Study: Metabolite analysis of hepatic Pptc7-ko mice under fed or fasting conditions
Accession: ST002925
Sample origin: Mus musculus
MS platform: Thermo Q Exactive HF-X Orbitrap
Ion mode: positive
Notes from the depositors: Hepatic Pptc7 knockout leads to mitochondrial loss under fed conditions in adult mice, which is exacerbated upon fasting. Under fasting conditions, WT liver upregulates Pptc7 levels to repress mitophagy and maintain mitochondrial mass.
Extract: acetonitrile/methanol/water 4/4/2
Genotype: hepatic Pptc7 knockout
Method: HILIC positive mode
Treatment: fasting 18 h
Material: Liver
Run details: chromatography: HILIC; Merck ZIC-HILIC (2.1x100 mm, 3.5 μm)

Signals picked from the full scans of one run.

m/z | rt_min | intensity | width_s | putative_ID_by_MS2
376.260 | 0.49 | 4.3e9 | 3 | C21H34N3O3+
393.286 | 0.49 | 2.4e9 | 3 |
398.241 | 0.49 | 6.6e8 | 3 |
751.512 | 0.49 | 3.2e8 | 2 |
773.494 | 0.49 | 3.0e8 | 3 |
338.341 | 0.49 | 2.5e8 | 3 |
768.538 | 0.49 | 2.0e8 | 2 |
414.215 | 0.49 | 2.0e8 | 3 |
789.467 | 0.49 | 3.9e7 | 3 |
485.290 | 0.49 | 3.7e7 | 2 | C29H41O6+
502.316 | 0.49 | 2.0e7 | 2 | C29H44NO6+
323.088 | 0.49 | 8.5e6 | 3 |
375.782 | 0.49 | 8.4e6 | 2 |
376.731 | 0.49 | 8.3e6 | 3 |
507.272 | 0.49 | 6.8e6 | 2 |
378.051 | 0.49 | 4.8e6 | 3 |
392.775 | 0.49 | 4.7e6 | 3 |
172.079 | 0.49 | 4.6e6 | 3 |
393.790 | 0.49 | 4.0e6 | 3 |
321.315 | 0.49 | 3.8e6 | 2 |
352.321 | 0.50 | 6.4e7 | 3 | C22H42NO2+
284.295 | 0.50 | 4.5e7 | 2 |
354.337 | 0.50 | 3.1e7 | 2 |
283.057 | 0.50 | 1.2e7 | 3 |
291.976 | 0.50 | 1.0e7 | 2 |
334.310 | 0.50 | 6.1e6 | 3 |
178.032 | 0.50 | 4.4e6 | 4 |
256.263 | 0.51 | 1.8e8 | 2 | Palmitamide, C16H33NO [M+H]+
336.326 | 0.51 | 4.1e7 | 2 |
368.316 | 0.51 | 9.0e6 | 2 |
350.305 | 0.51 | 8.4e6 | 4 |
297.290 | 0.51 | 8.4e6 | 2 |
408.368 | 0.51 | 8.2e6 | 3 |
291.216 | 0.51 | 7.1e6 | 2 |
394.353 | 0.51 | 6.6e6 | 2 |
291.253 | 0.51 | 5.9e6 | 2 |
413.324 | 0.51 | 5.7e6 | 2 |
308.279 | 0.51 | 4.7e6 | 2 |
391.341 | 0.51 | 4.7e6 | 4 |
308.243 | 0.51 | 3.6e6 | 2 |
313.198 | 0.51 | 3.6e6 | 3 |
319.299 | 0.51 | 3.5e6 | 2 |
194.009 | 0.51 | 3.4e6 | 7 |
242.154 | 0.52 | 1.1e8 | 3 | C16H20NO+
438.379 | 0.52 | 1.8e7 | 3 |
380.337 | 0.52 | 1.4e7 | 2 |
363.310 | 0.52 | 9.7e6 | 2 |
457.349 | 0.52 | 9.5e6 | 2 |
443.334 | 0.52 | 7.8e6 | 2 |
415.211 | 0.53 | 2.1e9 | 3 |
432.238 | 0.53 | 7.2e8 | 3 |
119.086 | 0.53 | 2.3e8 | 3 |
437.193 | 0.53 | 1.7e8 | 3 |
531.274 | 0.53 | 1.3e8 | 2 |
281.138 | 0.53 | 1.0e8 | 3 | C15H21O5+
135.080 | 0.53 | 9.5e7 | 3 | C9H11O+
846.442 | 0.53 | 8.9e7 | 3 |
424.363 | 0.53 | 4.9e7 | 2 |
397.201 | 0.53 | 2.9e7 | 3 | C24H29O5+
429.318 | 0.53 | 2.2e7 | 3 |
851.398 | 0.53 | 2.1e7 | 3 |
452.395 | 0.53 | 1.7e7 | 2 |
107.086 | 0.53 | 1.6e7 | 3 |
812.446 | 0.53 | 1.3e7 | 3 |
91.055 | 0.53 | 1.1e7 | 3 |
133.065 | 0.53 | 9.3e6 | 3 |
263.128 | 0.53 | 7.2e6 | 2 |
118.065 | 0.53 | 4.8e6 | 3 |
270.243 | 0.53 | 4.2e6 | 4 |
415.759 | 0.53 | 4.2e6 | 3 |
370.332 | 0.53 | 4.0e6 | 3 |
147.065 | 0.53 | 3.6e6 | 2 |
445.291 | 0.53 | 3.5e6 | 2 |
453.167 | 0.53 | 9.8e7 | 3 |
212.020 | 0.53 | 5.4e7 | 3 |
476.264 | 0.53 | 3.4e7 | 2 | C26H38NO7+
459.237 | 0.53 | 2.8e7 | 2 |
295.118 | 0.53 | 2.2e7 | 3 |
482.405 | 0.53 | 2.1e7 | 3 | C25H56NO7+
130.065 | 0.53 | 1.2e7 | 2 |
548.301 | 0.53 | 1.1e7 | 4 |
407.336 | 0.53 | 9.4e6 | 2 |
481.220 | 0.53 | 8.8e6 | 2 |
239.212 | 0.53 | 6.2e6 | 3 |
413.195 | 0.53 | 6.1e6 | 4 |
446.253 | 0.53 | 5.6e6 | 4 |
460.269 | 0.53 | 5.4e6 | 4 |
352.307 | 0.53 | 4.5e6 | 3 |
553.256 | 0.53 | 4.3e6 | 2 |
867.371 | 0.53 | 4.2e6 | 3 |
176.107 | 0.53 | 4.1e6 | 3 |
105.070 | 0.53 | 4.1e6 | 3 |
132.081 | 0.53 | 3.8e6 | 3 |
417.291 | 0.53 | 3.7e6 | 2 |
279.123 | 0.53 | 3.6e6 | 2 |
413.147 | 0.53 | 3.5e6 | 2 |
962.505 | 0.53 | 3.3e6 | 2 |
129.055 | 0.53 | 3.3e6 | 3 |
207.159 | 0.54 | 1.5e8 | 2 | C10H22O4 [M+H]+
468.389 | 0.54 | 5.8e7 | 3 |
224.186 | 0.54 | 4.2e7 | 2 | C10H22O4 [M+NH4]+
229.141 | 0.54 | 2.7e7 | 2 | C10H22O4 [M+Na]+
473.345 | 0.54 | 1.8e7 | 2 |
496.421 | 0.54 | 1.6e7 | 2 |
151.096 | 0.54 | 1.5e7 | 2 |
387.180 | 0.54 | 1.5e7 | 2 |
404.207 | 0.54 | 6.3e6 | 2 |
487.360 | 0.54 | 4.8e6 | 2 |
89.060 | 0.54 | 4.8e6 | 2 |
245.115 | 0.54 | 3.9e6 | 3 |
130.086 | 0.54 | 3.6e6 | 2 |
440.358 | 0.54 | 3.2e6 | 2 |
387.193 | 0.55 | 1.9e7 | 2 |
526.431 | 0.55 | 1.6e7 | 2 |
228.196 | 0.55 | 5.4e6 | 3 |
254.248 | 0.55 | 5.2e6 | 2 |
512.416 | 0.56 | 5.7e7 | 2 |
251.185 | 0.56 | 2.2e7 | 2 | C12H27O5+
540.447 | 0.56 | 1.5e7 | 2 | C28H62NO8+
309.227 | 0.56 | 1.0e7 | 2 |
273.167 | 0.56 | 6.8e6 | 2 |
268.212 | 0.56 | 6.1e6 | 2 |
517.371 | 0.56 | 5.9e6 | 2 |
386.326 | 0.56 | 4.4e6 | 3 |
138.091 | 0.56 | 3.9e6 | 2 |
556.442 | 0.57 | 2.1e7 | 2 |
570.458 | 0.57 | 1.1e7 | 2 |
506.275 | 0.58 | 4.1e7 | 2 | C27H40NO8+
257.222 | 0.58 | 3.4e7 | 2 |
489.248 | 0.58 | 1.9e7 | 2 | C27H37O8+
627.535 | 0.58 | 1.8e7 | 2 |
114.092 | 0.58 | 1.3e7 | 2 |
600.468 | 0.58 | 9.2e6 | 3 |
285.254 | 0.58 | 7.7e6 | 2 |
339.289 | 0.58 | 7.4e6 | 3 |
240.196 | 0.58 | 6.6e6 | 2 |
644.494 | 0.58 | 5.5e6 | 2 |
595.349 | 0.58 | 5.0e6 | 2 |
614.484 | 0.58 | 5.0e6 | 2 |
226.180 | 0.58 | 4.5e6 | 2 |
658.510 | 0.58 | 3.8e6 | 2 |
216.196 | 0.58 | 3.8e6 | 2 |
244.191 | 0.58 | 3.5e6 | 2 |
599.503 | 0.58 | 3.5e6 | 2 |
431.206 | 0.58 | 3.4e6 | 2 |
343.078 | 0.58 | 3.3e6 | 2 |
702.536 | 0.58 | 3.3e6 | 2 |
448.233 | 0.58 | 3.2e6 | 2 |
480.278 | 0.59 | 1.9e7 | 3 |
533.326 | 0.59 | 1.3e7 | 2 |
498.289 | 0.59 | 1.0e7 | 3 |
464.283 | 0.59 | 9.6e6 | 2 |
514.284 | 0.59 | 9.4e6 | 2 |
462.267 | 0.59 | 9.1e6 | 2 |
272.258 | 0.59 | 8.9e6 | 3 |
496.273 | 0.59 | 7.2e6 | 2 |
531.309 | 0.59 | 6.8e6 | 2 |
511.230 | 0.59 | 6.3e6 | 3 |
500.304 | 0.59 | 5.1e6 | 2 |
482.294 | 0.59 | 4.6e6 | 2 |
836.544 | 0.59 | 4.4e6 | 6 |
516.299 | 0.59 | 5.9e6 | 2 |
299.149 | 0.59 | 3.2e6 | 3 |
764.522 | 0.60 | 4.9e7 | 3 | PE 38:6, C43H74NO8P [M+H]+
768.554 | 0.60 | 1.5e7 | 5 |
740.522 | 0.60 | 1.5e7 | 2 |
790.538 | 0.60 | 1.4e7 | 3 |
792.553 | 0.60 | 1.2e7 | 3 |
742.537 | 0.60 | 8.7e6 | 4 |
716.522 | 0.60 | 8.7e6 | 5 | PE 34:2, C39H74NO8P [M+H]+
762.506 | 0.60 | 4.8e6 | 7 |
331.205 | 0.60 | 4.1e6 | 3 |
738.506 | 0.60 | 3.9e6 | 6 |
744.553 | 0.60 | 3.7e6 | 5 |
239.149 | 0.61 | 7.5e6 | 5 |
321.131 | 0.62 | 1.6e7 | 4 |
195.123 | 0.62 | 8.9e6 | 6 |
304.300 | 0.62 | 3.5e6 | 6 |
305.157 | 0.62 | 3.2e6 | 3 |
261.131 | 0.63 | 7.7e6 | 4 |
437.193 | 0.64 | 4.8e7 | 5 |
217.105 | 0.64 | 9.3e6 | 5 |
473.265 | 0.64 | 5.8e6 | 6 |
290.269 | 0.65 | 4.5e6 | 4 |
553.256 | 0.65 | 4.5e6 | 5 |
569.230 | 0.65 | 3.8e6 | 7 |
173.078 | 0.65 | 3.6e6 | 5 |
787.508 | 0.65 | 3.1e6 | 20 |
104.993 | 0.66 | 6.7e6 | 8 |
105.043 | 0.66 | 4.7e6 | 16 |
460.269 | 0.66 | 4.2e6 | 7 | C26H38NO6+
537.259 | 0.68 | 2.5e7 | 9 |
599.390 | 0.76 | 4.1e6 | 4 |
104.993 | 0.80 | 4.0e6 | 6 |
685.436 | 0.81 | 5.0e6 | 11 |
245.186 | 0.83 | 4.5e6 | 3 | C12H25N2O3+
316.212 | 0.86 | 3.2e7 | 4 | C16H30NO5+
217.105 | 0.86 | 1.6e7 | 5 |
195.123 | 0.86 | 9.0e6 | 5 |
173.078 | 0.87 | 3.8e6 | 6 |
239.149 | 0.88 | 1.2e7 | 3 | C10H23O6+
261.131 | 0.88 | 1.1e7 | 3 |
256.175 | 0.88 | 3.9e6 | 3 | C10H22O6 [M+NH4]+
123.056 | 0.89 | 8.5e8 | 6 |
785.502 | 0.89 | 1.1e7 | 4 |
164.082 | 0.89 | 7.1e6 | 7 |
124.053 | 0.89 | 6.3e6 | 5 |
365.157 | 0.93 | 7.1e6 | 5 |
612.332 | 0.95 | 8.0e6 | 7 |
79.022 | 0.95 | 5.2e6 | 6 |
198.128 | 0.96 | 3.0e8 | 6 | C14H16N+
573.380 | 0.96 | 1.4e7 | 7 |
132.081 | 0.96 | 3.3e6 | 5 |
321.131 | 0.97 | 3.9e7 | 4 |
91.055 | 0.97 | 1.9e7 | 6 |
619.273 | 0.97 | 6.8e6 | 4 |
135.080 | 0.97 | 4.2e6 | 4 | C9H11O+
337.105 | 0.97 | 4.1e6 | 4 | C15H22KO6+
299.149 | 0.97 | 4.1e6 | 4 | C15H23O6+
181.101 | 0.97 | 3.1e6 | 5 | C14H13+
860.574 | 1.01 | 1.1e7 | 7 |
153.066 | 1.08 | 1.2e7 | 7 | C7H9N2O2+
298.097 | 1.09 | 1.8e7 | 6 | 5'-methylthioadenosine, C11H15N5O3S [M+H]+
156.138 | 1.12 | 4.1e6 | 7 |
124.087 | 1.18 | 3.2e6 | 13 | C6H10N3+
203.089 | 1.19 | 2.8e7 | 10 |
104.993 | 1.19 | 3.8e6 | 40 |
250.093 | 1.20 | 4.6e7 | 11 | C10H12N5O3+
222.116 | 1.20 | 5.6e6 | 9 | C9H20NO3S+
181.107 | 1.21 | 3.4e6 | 10 | C7H17O5+
912.540 | 1.24 | 3.5e6 | 11 |
144.982 | 1.25 | 8.0e6 | 48 |
146.980 | 1.26 | 3.4e6 | 50 |
316.321 | 1.43 | 4.9e6 | 20 | C19H42NO2+
111.056 | 1.46 | 4.3e6 | 35 |
288.290 | 1.51 | 1.4e7 | 20 |
288.253 | 1.59 | 3.3e6 | 56 | Lauryl diethanolamide, C16H33NO3 [M+H]+
485.359 | 1.68 | 8.4e6 | 5 | C26H49N2O6+
243.183 | 1.69 | 1.3e7 | 6 |
384.772 | 1.77 | 5.5e6 | 5 |
182.085 | 1.79 | 3.8e6 | 10 | C6H16NO3S+
134.081 | 1.94 | 1.6e7 | 10 | C5H12NO3+
192.159 | 1.95 | 4.1e6 | 11 | Triisopropanolamine, C9H21NO3 [M+H]+
147.076 | 2.00 | 3.5e6 | 8 |
799.511 | 2.00 | 3.5e6 | 21 |
136.062 | 2.04 | 6.6e7 | 19 |
798.508 | 2.07 | 6.6e6 | 21 |
243.183 | 2.12 | 6.4e7 | 5 |
485.359 | 2.12 | 1.5e7 | 5 |
330.336 | 2.24 | 3.3e6 | 11 |
685.436 | 2.34 | 4.3e6 | 65 |
102.067 | 2.36 | 6.1e6 | 15 |
302.305 | 2.40 | 1.3e7 | 10 |
210.079 | 2.45 | 3.3e6 | 17 | C7H16NO4S+
212.118 | 2.51 | 6.3e6 | 19 |
477.176 | 2.52 | 6.2e6 | 12 |
268.104 | 2.53 | 2.2e8 | 19 |
930.550 | 2.54 | 6.2e6 | 19 |
274.274 | 2.58 | 8.7e7 | 15 |
318.300 | 2.67 | 8.8e6 | 19 |
246.243 | 2.84 | 1.9e7 | 19 | C14H32NO2+
330.336 | 2.91 | 3.3e6 | 12 |
303.309 | 3.02 | 4.1e6 | 13 |
302.305 | 3.05 | 2.0e7 | 13 |
212.118 | 3.13 | 9.2e6 | 14 |
288.290 | 3.13 | 7.6e6 | 13 |
138.049 | 3.19 | 9.5e6 | 24 |
274.274 | 3.22 | 2.1e8 | 13 |
137.046 | 3.22 | 1.7e8 | 24 |
159.028 | 3.22 | 2.8e7 | 24 |
175.002 | 3.22 | 4.5e6 | 24 |
318.300 | 3.36 | 1.6e7 | 16 |
246.243 | 3.47 | 6.6e7 | 14 | C14H32NO2+
776.512 | 3.56 | 5.3e6 | 17 |
114.067 | 3.57 | 5.0e7 | 24 |
290.269 | 3.57 | 4.8e6 | 17 | C16H36NO3+
218.211 | 3.83 | 3.3e7 | 16 |
130.159 | 3.83 | 8.0e6 | 36 |
874.564 | 3.94 | 5.9e6 | 14 |
212.118 | 3.95 | 1.7e8 | 16 |
232.119 | 4.04 | 4.3e6 | 12 |
230.248 | 4.22 | 3.4e6 | 115 |
174.185 | 4.23 | 5.1e6 | 15 |
130.159 | 4.66 | 1.9e8 | 15 |
131.162 | 4.66 | 1.8e7 | 15 |
792.605 | 4.67 | 7.4e6 | 14 |
254.106 | 4.92 | 8.6e6 | 22 |
329.280 | 5.08 | 9.1e6 | 16 |
230.248 | 5.37 | 1.8e7 | 18 |
210.134 | 5.51 | 1.3e7 | 26 |
663.454 | 5.58 | 2.2e7 | 165 |
202.217 | 5.72 | 4.4e6 | 18 |
218.211 | 5.85 | 1.5e7 | 18 | C12H28NO2+
289.248 | 6.03 | 1.2e7 | 17 | C15H33N2O3+
170.048 | 6.09 | 3.3e6 | 16 | C4H12NO4S+
790.538 | 6.50 | 1.2e7 | 17 | C45H77NO8P+
202.180 | 6.51 | 1.1e8 | 31 |
104.993 | 6.56 | 3.7e6 | 13 |
792.553 | 6.58 | 8.2e6 | 13 | C45H79NO8P+
766.535 | 6.59 | 1.2e7 | 12 |
172.079 | 6.59 | 6.9e6 | 13 | C8H14NOS+
261.163 | 6.59 | 4.5e6 | 16 | C12H25N2O2S+
318.300 | 6.60 | 1.9e7 | 12 |
768.554 | 6.60 | 1.5e7 | 11 |
218.139 | 6.61 | 3.9e6 | 16 | C10H20NO4+
210.079 | 6.65 | 5.2e6 | 26 | C7H16NO4S+
764.523 | 6.69 | 4.2e7 | 12 | PE 38:6, C43H74NO8P [M+H]+
786.505 | 6.69 | 6.1e6 | 11 |
762.506 | 6.69 | 4.0e6 | 14 |
740.523 | 6.74 | 1.7e7 | 9 | PE 36:4, C41H74NO8P [M+H]+
738.506 | 6.74 | 3.7e6 | 18 | PE 36:5, C41H72NO8P [M+H]+
105.043 | 6.75 | 4.5e6 | 370 |
742.538 | 6.82 | 1.2e7 | 9 | PE 36:3, C41H76NO8P [M+H]+
744.553 | 6.82 | 8.3e6 | 8 |
290.269 | 6.82 | 5.6e6 | 9 |
304.300 | 6.85 | 3.3e6 | 23 | C21H38N+
716.523 | 6.86 | 1.6e7 | 7 | PE 34:2, C39H74NO8P [M+H]+
104.993 | 6.90 | 4.9e6 | 26 |
138.128 | 6.94 | 5.1e6 | 99 | C9H16N+
285.217 | 6.95 | 1.8e7 | 10 |
302.196 | 6.97 | 1.4e7 | 15 |
291.070 | 6.98 | 8.1e6 | 8 |
137.046 | 7.00 | 3.4e7 | 8 |
269.088 | 7.00 | 1.0e7 | 8 |
909.546 | 7.00 | 3.1e6 | 5 |
627.535 | 7.02 | 1.8e7 | 5 |
887.564 | 7.02 | 4.0e6 | 5 |
854.567 | 7.02 | 3.3e6 | 10 | C48H82NNaO8P+
904.590 | 7.02 | 3.3e6 | 5 |
834.600 | 7.03 | 5.1e7 | 7 | PC 40:6, C48H84NO8P [M+H]+
832.584 | 7.03 | 4.2e7 | 8 |
830.567 | 7.03 | 1.0e7 | 9 |
204.088 | 7.03 | 8.3e6 | 16 | C9H18NS2+
856.582 | 7.03 | 3.5e6 | 10 |
806.569 | 7.05 | 3.0e8 | 8 | PC 38:6, C46H80NO8P [M+H]+
810.600 | 7.05 | 7.5e7 | 8 | PC 38:4, C46H84NO8P [M+H]+
828.551 | 7.05 | 2.0e7 | 12 |
132.048 | 7.05 | 4.7e6 | 10 |
820.584 | 7.05 | 3.8e6 | 8 | C47H83NO8P+
782.569 | 7.06 | 2.5e8 | 8 |
804.552 | 7.06 | 2.4e7 | 9 |
796.584 | 7.06 | 4.3e6 | 8 |
784.583 | 7.13 | 9.9e7 | 9 |
778.537 | 7.14 | 5.2e6 | 11 | C42H78NO8P [M+Na]+
754.538 | 7.14 | 4.2e6 | 11 |
786.600 | 7.15 | 8.5e7 | 9 | PC 36:2, C44H84NO8P [M+H]+
756.554 | 7.16 | 6.5e7 | 9 | C42H78NO8P [M+H]+
772.584 | 7.16 | 6.7e6 | 9 | C43H82NO8P [M+H]+
758.570 | 7.18 | 6.4e8 | 9 | C42H81NO8P+
780.552 | 7.18 | 5.5e7 | 11 | C42H80NO8P [M+Na]+
744.554 | 7.18 | 6.1e6 | 7 | C41H78NO8P [M+H]+
732.554 | 7.19 | 2.6e7 | 7 |
734.569 | 7.19 | 1.9e7 | 4 |
730.538 | 7.19 | 9.7e6 | 7 | C40H77NO8P+
796.525 | 7.19 | 6.2e6 | 5 | C42H80KNO8P+
291.070 | 7.21 | 7.9e6 | 4 |
116.107 | 7.21 | 3.6e6 | 9 | C6H14NO+
663.454 | 7.22 | 7.4e6 | 11 |
190.126 | 7.23 | 1.5e7 | 8 |
448.342 | 7.27 | 7.2e6 | 6 | C27H46NO4+
247.167 | 7.27 | 5.2e6 | 7 |
245.186 | 7.28 | 1.8e7 | 10 | C12H25N2O3+
102.092 | 7.28 | 3.3e6 | 8 | C5H12NO+
441.332 | 7.29 | 6.3e6 | 8 | C24H45N2O5+
509.432 | 7.29 | 3.1e6 | 6 |
118.123 | 7.30 | 7.7e6 | 6 | C6H16NO+
150.113 | 7.30 | 5.3e6 | 5 |
86.097 | 7.30 | 4.4e6 | 12 |
750.522 | 7.30 | 4.1e6 | 5 |
426.358 | 7.30 | 5.4e7 | 5 | C25H48NO4+
129.102 | 7.30 | 3.4e6 | 5 |
428.374 | 7.30 | 3.2e6 | 5 |
424.342 | 7.32 | 2.7e7 | 4 | C25H46NO4+
832.585 | 7.34 | 4.9e7 | 3 | C48H82NO8P [M+H]+
856.582 | 7.34 | 7.2e6 | 4 |
854.567 | 7.34 | 6.2e6 | 3 | C48H82NNaO8P+
834.600 | 7.35 | 5.4e7 | 3 | PC 40:6, C48H84NO8P [M+H]+
830.566 | 7.35 | 1.3e7 | 4 |
810.600 | 7.36 | 6.3e7 | 4 | PC 38:4, C46H84NO8P [M+H]+
820.584 | 7.36 | 3.4e6 | 4 | C47H83NO8P+
806.569 | 7.37 | 3.4e8 | 4 | PC 38:6, C46H80NO8P [M+H]+
828.551 | 7.37 | 2.8e7 | 4 |
844.526 | 7.37 | 3.9e6 | 4 |
796.584 | 7.37 | 3.9e6 | 4 |
782.569 | 7.38 | 3.0e8 | 4 |
804.552 | 7.38 | 3.4e7 | 4 |
820.524 | 7.39 | 3.2e6 | 3 | C42H81KNNaO8P+
786.600 | 7.42 | 9.8e7 | 3 |
778.537 | 7.42 | 6.2e6 | 6 | C42H78NO8P [M+Na]+
754.538 | 7.42 | 4.7e6 | 6 |
770.569 | 7.42 | 3.3e6 | 4 | C43H81NO8P+
756.554 | 7.43 | 6.6e7 | 4 |
772.584 | 7.43 | 6.0e6 | 4 | C43H83NO8P+
758.570 | 7.44 | 5.8e8 | 4 | C42H81NO8P+
780.552 | 7.45 | 5.4e7 | 6 | C42H80NNaO8P+
796.525 | 7.45 | 7.5e6 | 4 | C42H80KNO8P+
744.554 | 7.45 | 6.1e6 | 3 | C41H78NO8P [M+H]+
732.554 | 7.46 | 2.9e7 | 2 |
730.538 | 7.46 | 1.3e7 | 2 |
400.342 | 7.47 | 2.6e7 | 6 | C23H46NO4+
